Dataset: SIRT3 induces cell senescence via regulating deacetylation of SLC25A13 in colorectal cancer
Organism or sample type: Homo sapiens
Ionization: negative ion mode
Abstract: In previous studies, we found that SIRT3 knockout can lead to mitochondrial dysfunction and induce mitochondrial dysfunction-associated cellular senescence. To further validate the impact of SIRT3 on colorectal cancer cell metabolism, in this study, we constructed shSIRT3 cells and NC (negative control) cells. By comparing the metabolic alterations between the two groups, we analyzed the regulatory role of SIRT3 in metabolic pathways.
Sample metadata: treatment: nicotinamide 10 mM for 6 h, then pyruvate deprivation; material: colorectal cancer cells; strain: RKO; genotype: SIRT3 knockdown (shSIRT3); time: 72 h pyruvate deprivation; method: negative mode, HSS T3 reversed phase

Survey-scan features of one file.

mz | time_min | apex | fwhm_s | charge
154.0491 | 1.42 | 2.0e5 | 11 | -
122.8922 | 1.43 | 1.5e6 | 19 | -
134.0453 | 1.43 | 1.5e6 | 21 | -
186.8639 | 1.43 | 5.1e5 | 33 | -
258.9955 | 1.43 | 3.6e5 | 11 | -
206.9372 | 1.43 | 3.3e5 | 10 | -
261.9619 | 1.43 | 2.0e5 | 8 | -
101.0225 | 1.45 | 1.6e6 | 8 | -
157.8611 | 1.45 | 1.3e6 | 19 | -
204.9401 | 1.45 | 4.1e5 | 10 | -
89.0179 | 1.45 | 4.1e5 | 7 | -
121.9421 | 1.45 | 3.3e5 | 9 | -
192.0319 | 1.45 | 2.2e5 | 9 | -
148.9782 | 1.46 | 2.3e6 | 7 | -
208.9817 | 1.46 | 2.2e6 | 20 | -
214.9689 | 1.46 | 4.4e5 | 14 | -
248.9591 | 1.46 | 3.6e5 | 8 | -
432.0084 | 1.46 | 2.1e5 | 7 | -
214.8955 | 1.48 | 6.2e5 | 19 | -
244.0214 | 1.48 | 4.0e5 | 7 | -
289.0583 | 1.48 | 2.8e5 | 4 | -
272.9279 | 1.48 | 2.3e5 | 12 | -
634.1263 | 1.48 | 1.9e5 | 23 | -
243.0972 | 1.48 | 1.9e5 | 5 | -
334.0320 | 1.49 | 1.4e6 | 6 | 1
290.0424 | 1.49 | 1.1e6 | 6 | -
200.9637 | 1.49 | 7.4e5 | 39 | -
251.8617 | 1.49 | 5.9e5 | 16 | -
166.0161 | 1.49 | 5.3e5 | 13 | -
364.0806 | 1.49 | 4.8e5 | 31 | -
258.0583 | 1.49 | 3.5e5 | 6 | -
282.9566 | 1.49 | 3.2e5 | 6 | -
276.9695 | 1.49 | 2.5e5 | 12 | -
272.9070 | 1.49 | 2.3e5 | 6 | -
391.9906 | 1.49 | 2.2e5 | 5 | -
186.9996 | 1.51 | 2.2e6 | 20 | -
96.8358 | 1.51 | 7.0e5 | 5 | -
249.8647 | 1.51 | 6.2e5 | 15 | -
518.0830 | 1.51 | 5.0e5 | 18 | -
211.8923 | 1.51 | 3.8e5 | 14 | -
180.9192 | 1.51 | 3.1e5 | 20 | -
326.9829 | 1.51 | 2.5e5 | 5 | -
124.8927 | 1.51 | 2.3e5 | 18 | -
403.0295 | 1.51 | 2.1e5 | 27 | -
397.9686 | 1.51 | 2.0e5 | 11 | -
159.8582 | 1.52 | 9.7e5 | 17 | -
224.9978 | 1.52 | 6.1e5 | 14 | -
116.0698 | 1.52 | 6.0e5 | 45 | -
217.8819 | 1.52 | 5.6e5 | 15 | -
216.8925 | 1.52 | 4.5e5 | 17 | -
89.0184 | 1.52 | 4.3e5 | 8 | -
125.8712 | 1.52 | 4.0e5 | 15 | -
399.0445 | 1.52 | 3.7e5 | 17 | -
305.9289 | 1.52 | 2.9e5 | 8 | -
127.8683 | 1.52 | 2.8e5 | 12 | -
266.9408 | 1.52 | 2.8e5 | 14 | -
243.0262 | 1.52 | 2.7e5 | 9 | -
309.0745 | 1.52 | 2.6e5 | 8 | -
172.0598 | 1.52 | 2.6e5 | 12 | -
141.0287 | 1.52 | 2.5e5 | 8 | -
268.9514 | 1.52 | 2.5e5 | 9 | -
219.9221 | 1.52 | 2.3e5 | 6 | -
146.0229 | 1.52 | 2.0e5 | 20 | -
127.0130 | 1.54 | 1.7e6 | 23 | -
89.0194 | 1.54 | 1.4e6 | 7 | -
301.9347 | 1.54 | 9.5e5 | 19 | -
129.0174 | 1.54 | 9.2e5 | 43 | -
88.9950 | 1.54 | 8.9e5 | 10 | -
223.9166 | 1.54 | 8.2e5 | 23 | -
226.0472 | 1.54 | 6.6e5 | 10 | -
170.8690 | 1.54 | 5.4e5 | 49 | -
189.0323 | 1.54 | 4.1e5 | 7 | -
94.9789 | 1.54 | 3.0e5 | 10 | -
155.0444 | 1.54 | 2.0e5 | 7 | -
688.0097 | 1.54 | 1.9e5 | 11 | -
290.9329 | 1.54 | 1.9e5 | 5 | -
124.8893 | 1.55 | 5.5e5 | 17 | -
267.9432 | 1.55 | 3.4e5 | 18 | -
181.9455 | 1.55 | 3.0e5 | 24 | -
303.9318 | 1.57 | 8.5e5 | 21 | -
166.8314 | 1.57 | 4.8e5 | 20 | -
313.9607 | 1.57 | 2.3e5 | 15 | -
119.9451 | 1.59 | 8.4e5 | 34 | -
269.0244 | 1.59 | 7.6e5 | 15 | -
148.0610 | 1.59 | 5.3e5 | 7 | -
112.0385 | 1.59 | 3.9e5 | 17 | -
208.9721 | 1.59 | 2.9e5 | 18 | -
365.9317 | 1.59 | 2.7e5 | 10 | -
196.0270 | 1.59 | 2.6e5 | 6 | -
299.9537 | 1.59 | 2.0e5 | 4 | -
178.9186 | 1.60 | 2.1e6 | 19 | -
328.0785 | 1.60 | 9.2e5 | 15 | -
239.0758 | 1.60 | 3.9e5 | 12 | -
275.0874 | 1.60 | 3.8e5 | 5 | -
229.0470 | 1.60 | 2.8e5 | 9 | -
239.9114 | 1.60 | 2.7e5 | 16 | -
180.9157 | 1.62 | 7.1e5 | 21 | -
132.8660 | 1.62 | 5.0e5 | 15 | -
203.0658 | 1.62 | 4.3e5 | 5 | -
217.0105 | 1.62 | 4.0e5 | 16 | -
134.8631 | 1.62 | 4.0e5 | 8 | -
305.9765 | 1.62 | 3.3e5 | 15 | -
156.9737 | 1.62 | 3.2e5 | 5 | -
337.0116 | 1.62 | 2.6e5 | 16 | -
312.4473 | 1.62 | 2.5e5 | 9 | -
89.0138 | 1.62 | 1.9e5 | 17 | -
350.0607 | 1.62 | 1.9e5 | 12 | -
300.9615 | 1.62 | 1.8e5 | 11 | -
148.0419 | 1.63 | 1.8e6 | 6 | -
127.0130 | 1.63 | 1.6e6 | 7 | -
89.0500 | 1.63 | 1.3e6 | 17 | -
363.9348 | 1.63 | 4.3e5 | 18 | -
128.8761 | 1.63 | 2.3e5 | 10 | -
173.0551 | 1.63 | 2.0e5 | 5 | -
158.0441 | 1.65 | 1.3e6 | 7 | -
232.9742 | 1.65 | 1.2e6 | 11 | -
187.0402 | 1.65 | 1.1e6 | 10 | -
248.0388 | 1.65 | 9.9e5 | 8 | -
310.8810 | 1.65 | 7.3e5 | 17 | -
240.0477 | 1.65 | 7.2e5 | 20 | -
227.9718 | 1.65 | 6.2e5 | 14 | -
267.9553 | 1.65 | 5.0e5 | 17 | -
311.9637 | 1.65 | 4.3e5 | 15 | -
435.0405 | 1.65 | 2.7e5 | 13 | -
267.0238 | 1.65 | 2.6e5 | 11 | -
186.0439 | 1.65 | 2.6e5 | 8 | -
263.0073 | 1.65 | 2.4e5 | 8 | -
298.0315 | 1.65 | 2.0e5 | 11 | -
224.0775 | 1.66 | 1.8e6 | 6 | -
197.0412 | 1.66 | 1.4e6 | 6 | -
172.0192 | 1.66 | 1.0e6 | 6 | -
174.0002 | 1.66 | 8.2e5 | 21 | -
265.9582 | 1.66 | 8.0e5 | 18 | -
320.0130 | 1.66 | 6.7e5 | 14 | -
179.0544 | 1.66 | 6.5e5 | 8 | -
150.0337 | 1.66 | 5.0e5 | 7 | -
245.9731 | 1.66 | 4.7e5 | 15 | -
277.9838 | 1.66 | 4.6e5 | 16 | -
328.9606 | 1.66 | 4.5e5 | 10 | -
135.0424 | 1.66 | 3.4e5 | 6 | -
243.9667 | 1.66 | 3.3e5 | 7 | -
407.9843 | 1.66 | 3.2e5 | 11 | -
171.0183 | 1.66 | 2.9e5 | 10 | -
111.0069 | 1.66 | 2.5e5 | 16 | -
406.9764 | 1.66 | 2.4e5 | 5 | -
397.9554 | 1.66 | 2.2e5 | 10 | -
452.0104 | 1.66 | 2.2e5 | 6 | -
512.0181 | 1.66 | 2.1e5 | 10 | -
278.9797 | 1.68 | 4.8e5 | 10 | -
155.0080 | 1.68 | 4.6e5 | 12 | -
225.9137 | 1.68 | 3.7e5 | 10 | -
374.0679 | 1.68 | 3.6e5 | 9 | -
234.9744 | 1.68 | 3.4e5 | 7 | -
229.9708 | 1.68 | 3.2e5 | 5 | -
474.0765 | 1.68 | 2.9e5 | 6 | -
141.9107 | 1.68 | 2.8e5 | 20 | -
396.9474 | 1.68 | 2.7e5 | 10 | -
189.0175 | 1.68 | 2.5e5 | 9 | -
321.9923 | 1.68 | 2.2e5 | 13 | -
241.0698 | 1.68 | 2.2e5 | 8 | -
262.0545 | 1.69 | 2.3e6 | 9 | -
89.0196 | 1.69 | 1.9e6 | 6 | -
188.9475 | 1.69 | 1.1e6 | 17 | -
275.9869 | 1.69 | 9.7e5 | 15 | -
107.0344 | 1.69 | 5.4e5 | 11 | -
184.0712 | 1.69 | 3.7e5 | 6 | -
327.9582 | 1.69 | 3.6e5 | 16 | -
322.0100 | 1.69 | 3.1e5 | 10 | -
188.0912 | 1.69 | 2.8e5 | 7 | -
361.9947 | 1.69 | 2.0e5 | 12 | -
330.0420 | 1.71 | 1.3e6 | 12 | 1
209.9962 | 1.71 | 9.7e5 | 11 | -
335.1083 | 1.71 | 9.2e5 | 10 | 1
336.9911 | 1.71 | 8.9e5 | 11 | -
233.9455 | 1.71 | 8.6e5 | 19 | -
332.1085 | 1.71 | 8.5e5 | 8 | -
150.0464 | 1.71 | 6.5e5 | 9 | -
150.0353 | 1.71 | 5.0e5 | 6 | -
210.0426 | 1.71 | 3.5e5 | 8 | -
187.0141 | 1.71 | 3.4e5 | 7 | -
295.9919 | 1.71 | 2.9e5 | 6 | -
292.9848 | 1.71 | 2.7e5 | 4 | -
361.0542 | 1.71 | 2.5e5 | 16 | -
254.0050 | 1.71 | 2.5e5 | 9 | -
537.0646 | 1.71 | 2.5e5 | 13 | -
344.0972 | 1.71 | 2.3e5 | 6 | -
151.0373 | 1.72 | 1.9e6 | 10 | -
779.1028 | 1.72 | 9.3e5 | 16 | 1
229.9510 | 1.72 | 6.4e5 | 19 | -
187.1071 | 1.72 | 5.0e5 | 11 | -
337.9990 | 1.72 | 4.7e5 | 13 | -
182.0303 | 1.72 | 3.1e5 | 7 | -
277.9108 | 1.72 | 2.8e5 | 15 | -
144.9575 | 1.72 | 2.7e5 | 10 | -
440.0361 | 1.72 | 2.2e5 | 4 | -
234.9534 | 1.72 | 2.1e5 | 11 | -
248.0177 | 1.74 | 1.5e6 | 10 | -
301.0902 | 1.74 | 9.8e5 | 8 | -
149.0324 | 1.74 | 9.5e5 | 11 | -
173.0186 | 1.74 | 9.5e5 | 12 | -
275.9125 | 1.74 | 8.4e5 | 13 | -
269.9998 | 1.74 | 7.1e5 | 10 | -
165.0274 | 1.74 | 6.4e5 | 10 | -
243.9761 | 1.74 | 6.3e5 | 11 | -
285.9418 | 1.74 | 4.5e5 | 12 | -
293.9923 | 1.74 | 4.2e5 | 9 | -
126.8791 | 1.74 | 3.7e5 | 44 | -
302.0984 | 1.74 | 2.9e5 | 8 | -
164.0196 | 1.74 | 2.5e5 | 8 | -
353.9298 | 1.74 | 2.3e5 | 8 | -
263.0579 | 1.74 | 2.2e5 | 5 | -
395.0248 | 1.74 | 1.9e5 | 5 | -
292.9770 | 1.74 | 1.9e5 | 13 | -
363.0966 | 1.76 | 1.7e6 | 9 | 1
279.0835 | 1.76 | 1.4e6 | 10 | -
479.1059 | 1.76 | 1.3e6 | 14 | 1
213.0362 | 1.76 | 9.2e5 | 11 | -
326.9622 | 1.76 | 8.4e5 | 12 | -
166.0353 | 1.76 | 8.1e5 | 10 | -
323.0718 | 1.76 | 6.9e5 | 7 | -
280.0506 | 1.76 | 6.2e5 | 13 | -
299.0919 | 1.76 | 3.7e5 | 8 | -
359.0486 | 1.76 | 3.2e5 | 8 | -
401.0149 | 1.76 | 2.9e5 | 7 | -
249.9657 | 1.76 | 2.8e5 | 8 | -
108.0183 | 1.76 | 2.7e5 | 10 | -
390.9870 | 1.76 | 2.6e5 | 7 | -
350.0856 | 1.76 | 2.3e5 | 9 | -
161.8740 | 1.76 | 2.0e5 | 33 | -
286.0158 | 1.77 | 1.0e6 | 11 | -
288.0826 | 1.77 | 1.0e6 | 9 | -
175.0231 | 1.77 | 4.8e5 | 18 | -
295.9714 | 1.77 | 4.3e5 | 9 | -
301.0654 | 1.77 | 4.3e5 | 7 | -
150.0993 | 1.77 | 3.5e5 | 9 | -
323.0451 | 1.77 | 2.8e5 | 10 | -
323.0074 | 1.77 | 2.7e5 | 22 | -
290.0870 | 1.77 | 2.7e5 | 12 | -
289.0667 | 1.77 | 2.5e5 | 10 | -
373.0274 | 1.77 | 2.2e5 | 17 | -
369.0524 | 1.77 | 2.1e5 | 8 | -
363.9586 | 1.77 | 2.0e5 | 10 | -
408.0046 | 1.77 | 2.0e5 | 17 | -
336.9744 | 1.77 | 1.9e5 | 8 | -
278.0536 | 1.79 | 1.8e6 | 12 | -
242.0769 | 1.79 | 1.7e6 | 9 | 1
91.0018 | 1.79 | 1.3e6 | 53 | -
380.9857 | 1.79 | 1.3e6 | 18 | 1
129.0174 | 1.79 | 9.0e5 | 96 | -
96.8357 | 1.79 | 6.5e5 | 13 | -
146.9948 | 1.79 | 5.9e5 | 8 | -
300.0711 | 1.79 | 5.4e5 | 9 | -
174.0391 | 1.79 | 4.9e5 | 20 | -
178.0493 | 1.79 | 2.7e5 | 7 | -
232.0812 | 1.79 | 2.5e5 | 11 | -
235.0184 | 1.79 | 2.1e5 | 6 | -
129.0286 | 1.79 | 1.9e5 | 6 | -
412.9229 | 1.79 | 1.9e5 | 11 | -
111.0558 | 1.79 | 1.9e5 | 9 | -
283.9440 | 1.80 | 8.7e5 | 12 | -
273.9154 | 1.80 | 8.0e5 | 15 | -
143.0079 | 1.80 | 6.2e5 | 16 | -
308.8840 | 1.80 | 6.0e5 | 19 | -
112.0151 | 1.80 | 3.5e5 | 5 | -
413.0220 | 1.80 | 3.4e5 | 15 | -
176.0547 | 1.80 | 3.3e5 | 11 | -
312.8783 | 1.80 | 2.9e5 | 13 | -
260.0562 | 1.80 | 2.7e5 | 10 | -
388.9888 | 1.80 | 2.7e5 | 12 | -
280.0860 | 1.80 | 2.5e5 | 13 | -
334.9758 | 1.80 | 2.4e5 | 6 | -
292.9651 | 1.80 | 2.4e5 | 7 | -
216.0297 | 1.82 | 1.3e6 | 7 | -
164.0369 | 1.82 | 1.3e6 | 30 | -
391.0145 | 1.82 | 1.3e6 | 18 | 1
293.9730 | 1.82 | 8.2e5 | 11 | -
424.0745 | 1.82 | 4.4e5 | 11 | -
345.0088 | 1.82 | 4.1e5 | 12 | -
248.1127 | 1.82 | 3.4e5 | 25 | -
647.0618 | 1.82 | 3.3e5 | 10 | -
214.0142 | 1.82 | 2.5e5 | 14 | -
402.9675 | 1.82 | 2.5e5 | 11 | -
136.8611 | 1.82 | 2.5e5 | 4 | -
179.0057 | 1.82 | 2.3e5 | 6 | -
143.0695 | 1.82 | 2.1e5 | 39 | -
297.9522 | 1.82 | 2.1e5 | 8 | -
149.0226 | 1.82 | 2.0e5 | 15 | -
128.8761 | 1.82 | 2.0e5 | 12 | -
421.0043 | 1.84 | 7.3e5 | 19 | -
134.8632 | 1.84 | 4.0e5 | 24 | -
279.0378 | 1.84 | 3.0e5 | 15 | -
141.8662 | 1.84 | 2.4e5 | 20 | -
246.0800 | 1.84 | 2.2e5 | 10 | -
127.0130 | 1.85 | 1.7e6 | 52 | -
132.8659 | 1.85 | 9.8e5 | 8 | -
164.0102 | 1.85 | 5.0e5 | 23 | -
187.0708 | 1.85 | 3.9e5 | 12 | -
422.9518 | 1.85 | 2.9e5 | 11 | -
166.0073 | 1.85 | 2.1e5 | 17 | -
382.0325 | 1.85 | 2.0e5 | 8 | -
360.0511 | 1.87 | 1.4e6 | 19 | -
426.0207 | 1.87 | 1.3e6 | 40 | -
187.9893 | 1.87 | 5.9e5 | 23 | -
341.0375 | 1.87 | 5.2e5 | 15 | -
204.0320 | 1.87 | 3.4e5 | 11 | -
346.1241 | 1.87 | 2.3e5 | 11 | -
200.0549 | 1.87 | 2.1e5 | 13 | -
412.9962 | 1.87 | 2.0e5 | 9 | -
323.0637 | 1.87 | 1.9e5 | 24 | -
291.0823 | 1.88 | 2.3e6 | 10 | 1
245.0766 | 1.88 | 2.3e6 | 13 | -
630.1096 | 1.88 | 1.3e6 | 15 | 1
146.0262 | 1.88 | 7.9e5 | 15 | -
652.0915 | 1.88 | 5.4e5 | 13 | -
306.0482 | 1.88 | 3.2e5 | 20 | -
474.0511 | 1.88 | 3.0e5 | 11 | -
442.9860 | 1.88 | 2.9e5 | 10 | -
511.7899 | 1.88 | 2.3e5 | 5 | -
89.0501 | 1.88 | 2.0e5 | 16 | -
129.0367 | 1.90 | 2.2e6 | 34 | -
90.0259 | 1.90 | 1.8e6 | 30 | -
374.1188 | 1.90 | 4.3e5 | 13 | -
567.0957 | 1.90 | 3.1e5 | 12 | -
343.0533 | 1.90 | 2.5e5 | 12 | -
264.0089 | 1.90 | 2.2e5 | 7 | -
128.0375 | 1.90 | 2.2e5 | 19 | -
405.9176 | 1.90 | 2.0e5 | 6 | -
88.0385 | 1.90 | 1.9e5 | 7 | -
201.8004 | 1.92 | 9.1e5 | 13 | -
204.0862 | 1.92 | 5.2e5 | 22 | -
164.0336 | 1.92 | 2.0e5 | 48 | -
153.0287 | 1.93 | 1.1e6 | 19 | -
193.8140 | 1.93 | 4.1e5 | 14 | -
372.1031 | 1.93 | 2.8e5 | 7 | -
278.1231 | 1.93 | 2.6e5 | 21 | -
131.0695 | 1.93 | 2.1e5 | 40 | -
146.0229 | 1.93 | 2.0e5 | 32 | -
134.0453 | 1.95 | 2.2e6 | 6 | -
301.0196 | 1.95 | 6.4e5 | 18 | -
572.1256 | 1.95 | 2.1e5 | 9 | -
306.0569 | 1.97 | 1.3e6 | 22 | -
426.0340 | 1.97 | 9.9e5 | 22 | -
311.0483 | 1.97 | 7.4e5 | 15 | -
166.0492 | 1.97 | 5.7e5 | 14 | -
333.0566 | 1.97 | 3.2e5 | 14 | -
198.8068 | 1.97 | 2.2e5 | 10 | -
300.0841 | 1.97 | 2.2e5 | 14 | -
387.9834 | 1.97 | 2.0e5 | 9 | -
386.0151 | 1.98 | 7.0e5 | 23 | -
479.0810 | 1.98 | 2.7e5 | 17 | -
201.1117 | 1.98 | 1.8e5 | 29 | -
613.1368 | 2.00 | 1.0e6 | 11 | 1
117.0174 | 2.01 | 1.5e6 | 12 | -
330.0529 | 2.01 | 5.7e5 | 17 | -
418.0521 | 2.01 | 4.2e5 | 17 | -
388.0124 | 2.01 | 3.3e5 | 9 | -
138.0178 | 2.01 | 2.1e5 | 11 | -
162.0179 | 2.03 | 3.7e5 | 39 | -
366.0303 | 2.03 | 2.4e5 | 21 | -
453.9295 | 2.03 | 2.1e5 | 17 | -
288.0644 | 2.05 | 3.7e5 | 11 | -
679.1028 | 2.05 | 2.2e5 | 11 | -
147.0280 | 2.06 | 8.1e5 | 30 | -
396.0441 | 2.06 | 8.1e5 | 19 | -
304.0595 | 2.06 | 7.0e5 | 12 | -
354.9922 | 2.06 | 4.2e5 | 14 | -
413.0344 | 2.06 | 3.2e5 | 17 | -
254.0770 | 2.06 | 2.4e5 | 10 | -
643.1683 | 2.06 | 2.3e5 | 8 | -
399.9675 | 2.06 | 2.0e5 | 13 | -
260.0698 | 2.06 | 1.9e5 | 8 | -
272.0877 | 2.08 | 1.9e6 | 13 | 1
404.0521 | 2.08 | 1.9e6 | 16 | 1
395.9708 | 2.08 | 1.3e6 | 16 | 1
666.0689 | 2.08 | 1.3e6 | 7 | -
667.0759 | 2.08 | 1.1e6 | 7 | 1
336.0494 | 2.08 | 8.0e5 | 12 | 1
391.0526 | 2.08 | 7.8e5 | 17 | 1
657.1216 | 2.08 | 7.6e5 | 10 | 1
404.0416 | 2.08 | 7.6e5 | 14 | -
354.0599 | 2.08 | 7.4e5 | 10 | -
364.0336 | 2.08 | 7.0e5 | 17 | -
450.9973 | 2.08 | 5.5e5 | 11 | -
344.0310 | 2.08 | 5.4e5 | 14 | -
322.0700 | 2.08 | 5.4e5 | 10 | -
447.0027 | 2.08 | 5.2e5 | 12 | 1
363.9904 | 2.08 | 4.6e5 | 15 | -
689.0590 | 2.08 | 4.4e5 | 8 | 1
394.9629 | 2.08 | 3.6e5 | 14 | -
76.5189 | 2.08 | 3.5e5 | 11 | -
396.0700 | 2.08 | 3.5e5 | 13 | -
305.0854 | 2.08 | 2.9e5 | 12 | -
457.0994 | 2.08 | 2.9e5 | 14 | -
483.0327 | 2.08 | 2.3e5 | 10 | -
228.0976 | 2.08 | 2.3e5 | 12 | -
390.0372 | 2.08 | 2.2e5 | 6 | -
369.0704 | 2.08 | 2.1e5 | 9 | -
143.0442 | 2.08 | 2.0e5 | 13 | -
404.9919 | 2.08 | 1.9e5 | 6 | -
359.9945 | 2.10 | 2.2e6 | 13 | 1
